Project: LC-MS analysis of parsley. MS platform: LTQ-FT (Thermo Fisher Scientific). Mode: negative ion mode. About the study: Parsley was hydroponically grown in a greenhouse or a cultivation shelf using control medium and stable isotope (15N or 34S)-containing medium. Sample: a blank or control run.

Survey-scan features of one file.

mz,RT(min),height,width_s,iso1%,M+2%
744.953,98.32,9.2e2,55,-,-
673.509,98.32,7.3e2,13,-,-
339.236,98.36,2.3e3,63,-,-
345.454,98.36,1.5e3,53,-,-
325.131,98.36,1.4e3,24,-,-
394.799,98.36,1.2e3,47,-,-
517.473,98.36,1.1e3,37,-,-
789.444,98.41,9.4e2,50,-,-
267.233,98.41,8.7e2,26,-,-
694.956,98.41,8.1e2,24,-,-
500.976,98.45,2.2e3,32,-,-
368.486,98.45,1.7e3,37,-,-
921.191,98.45,1.6e3,34,-,-
516.853,98.45,1.3e3,32,-,-
449.382,98.45,1.2e3,74,-,-
425.179,98.45,1.2e3,88,-,-
422.798,98.45,9.5e2,19,-,-
683.152,98.45,9.3e2,16,-,-
705.498,98.50,1.4e3,45,-,-
443.260,98.50,1.1e3,74,-,-
971.816,98.50,9.8e2,42,-,-
766.558,98.54,1.4e3,61,-,-
325.136,98.54,1.4e3,55,-,-
425.166,98.54,1.2e3,32,-,-
544.953,98.54,1.1e3,34,-,-
345.448,98.54,9.4e2,31,-,-
643.533,98.54,7.8e2,16,-,-
408.268,98.58,2.5e3,42,-,-
752.565,98.58,9.7e2,26,-,-
127.331,98.58,9.3e2,40,-,-
225.222,98.58,8.8e2,21,-,-
440.287,98.63,1.2e3,21,-,-
269.212,98.63,9.8e2,45,-,-
622.958,98.63,8.7e2,13,-,-
756.530,98.63,7.1e2,13,-,-
394.807,98.67,1.4e3,55,-,-
330.980,98.67,1.4e3,80,-,-
298.247,98.67,1.1e3,37,-,-
263.204,98.67,9.5e2,61,-,-
715.419,98.67,9.0e2,21,-,-
